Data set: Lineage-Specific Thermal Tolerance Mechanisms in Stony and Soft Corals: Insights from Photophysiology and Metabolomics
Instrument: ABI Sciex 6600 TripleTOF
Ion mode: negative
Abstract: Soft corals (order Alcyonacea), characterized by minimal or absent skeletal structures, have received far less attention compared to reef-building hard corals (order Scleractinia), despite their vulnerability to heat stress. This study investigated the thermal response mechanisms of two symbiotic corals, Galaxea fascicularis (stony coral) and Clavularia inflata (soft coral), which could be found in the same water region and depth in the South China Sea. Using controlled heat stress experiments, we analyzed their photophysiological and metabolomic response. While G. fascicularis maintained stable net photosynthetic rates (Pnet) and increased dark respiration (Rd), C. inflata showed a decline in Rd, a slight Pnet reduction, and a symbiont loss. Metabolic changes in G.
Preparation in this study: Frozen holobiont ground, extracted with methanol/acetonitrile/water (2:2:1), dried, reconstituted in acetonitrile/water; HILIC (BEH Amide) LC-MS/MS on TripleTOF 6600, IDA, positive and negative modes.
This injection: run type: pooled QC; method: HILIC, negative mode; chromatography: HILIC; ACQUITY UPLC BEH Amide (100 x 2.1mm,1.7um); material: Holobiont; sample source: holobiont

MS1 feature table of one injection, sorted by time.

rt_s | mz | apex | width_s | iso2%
100 | 428.112 | 6.2e3 | 9 | -
100 | 353.134 | 6.2e3 | 31 | -
100 | 323.185 | 3.2e3 | 6 | -
100 | 342.087 | 3.0e3 | 13 | -
100 | 345.091 | 7.8e3 | 12 | -
100 | 448.280 | 7.7e3 | 6 | -
100 | 295.154 | 4.8e3 | 12 | -
100 | 483.267 | 4.7e3 | 14 | -
100 | 277.143 | 4.3e3 | 8 | -
100 | 277.062 | 3.6e3 | 5 | -
101 | 863.553 | 1.7e4 | 11 | -
101 | 383.206 | 1.4e4 | 7 | -
101 | 266.150 | 9.7e3 | 74 | -
101 | 379.107 | 8.7e3 | 21 | -
101 | 746.510 | 8.7e3 | 12 | -
101 | 260.076 | 7.9e3 | 31 | -
101 | 340.149 | 6.9e3 | 13 | -
101 | 407.123 | 5.3e3 | 12 | -
101 | 836.538 | 5.1e3 | 9 | -
101 | 600.300 | 5.0e3 | 20 | -
101 | 563.320 | 4.7e3 | 5 | -
101 | 378.194 | 4.2e3 | 21 | -
101 | 667.330 | 4.2e3 | 7 | -
101 | 623.341 | 4.1e3 | 7 | -
101 | 76.970 | 4.0e3 | 10 | -
101 | 907.541 | 4.0e3 | 9 | -
101 | 601.291 | 3.6e3 | 3 | -
101 | 211.060 | 3.3e3 | 7 | -
101 | 172.097 | 3.1e3 | 6 | -
102 | 641.314 | 1.3e4 | 11 | -
102 | 862.550 | 4.4e3 | 9 | -
102 | 1064.579 | 3.8e3 | 15 | -
102 | 446.121 | 2.7e4 | 9 | -
102 | 228.042 | 1.6e4 | 8 | -
102 | 664.356 | 1.3e4 | 6 | -
102 | 232.028 | 4.1e3 | 5 | -
102 | 712.524 | 3.3e3 | 3 | -
103 | 272.077 | 1.8e4 | 28 | -
103 | 995.539 | 1.2e4 | 39 | -
103 | 1021.557 | 9.2e3 | 25 | -
103 | 301.216 | 3.9e3 | 8 | -
103 | 214.071 | 3.4e3 | 6 | -
103 | 316.102 | 3.3e3 | 7 | -
104 | 537.304 | 2.3e4 | 8 | -
104 | 597.325 | 1.8e4 | 7 | -
104 | 219.051 | 1.6e4 | 43 | -
104 | 937.575 | 1.6e4 | 23 | -
104 | 955.541 | 1.3e4 | 26 | -
104 | 235.071 | 9.9e3 | 56 | -
104 | 187.097 | 8.3e3 | 5 | -
104 | 408.113 | 7.7e3 | 21 | -
104 | 355.078 | 5.3e3 | 5 | -
104 | 449.135 | 5.3e3 | 15 | -
104 | 499.119 | 3.9e3 | 10 | -
104 | 983.575 | 3.7e3 | 8 | -
104 | 202.071 | 1.9e4 | 30 | -
104 | 993.540 | 1.8e4 | 38 | -
104 | 523.262 | 1.6e4 | 7 | -
104 | 959.565 | 1.4e4 | 27 | -
104 | 331.141 | 7.9e3 | 5 | -
104 | 930.604 | 7.1e3 | 8 | -
104 | 974.594 | 4.3e3 | 8 | -
105 | 390.154 | 3.9e4 | 5 | -
105 | 391.137 | 2.4e4 | 12 | -
105 | 265.109 | 2.3e4 | 5 | -
105 | 277.107 | 1.9e4 | 6 | -
105 | 566.215 | 5.7e3 | 20 | -
105 | 289.069 | 5.4e3 | 15 | -
105 | 576.241 | 4.6e3 | 21 | -
105 | 348.092 | 4.2e3 | 13 | -
106 | 911.575 | 3.7e4 | 11 | -
106 | 351.216 | 3.5e4 | 12 | -
106 | 939.604 | 1.7e4 | 13 | -
106 | 540.279 | 1.6e4 | 8 | -
106 | 585.211 | 1.3e4 | 8 | -
106 | 910.564 | 1.0e4 | 10 | -
106 | 246.062 | 8.6e3 | 20 | -
106 | 956.545 | 8.0e3 | 25 | -
106 | 203.080 | 7.1e3 | 18 | -
106 | 435.122 | 7.0e3 | 14 | -
106 | 755.423 | 5.6e3 | 9 | -
106 | 477.142 | 3.6e3 | 8 | -
107 | 170.996 | 2.3e4 | 20 | -
107 | 372.136 | 2.2e4 | 9 | -
107 | 344.088 | 1.4e4 | 27 | -
107 | 183.075 | 1.2e4 | 9 | -
107 | 391.210 | 7.7e3 | 18 | -
107 | 822.628 | 6.3e3 | 5 | -
107 | 208.051 | 5.9e3 | 11 | -
107 | 928.666 | 5.3e3 | 8 | -
107 | 151.040 | 4.9e3 | 4 | -
107 | 393.145 | 4.5e3 | 16 | -
107 | 873.638 | 4.3e4 | 7 | 13
107 | 871.619 | 3.7e4 | 5 | -
107 | 844.605 | 1.8e4 | 8 | -
107 | 315.195 | 1.7e4 | 3 | -
107 | 379.113 | 1.4e4 | 8 | -
107 | 207.050 | 1.4e4 | 11 | -
107 | 860.622 | 1.4e4 | 9 | -
107 | 159.029 | 1.0e4 | 9 | -
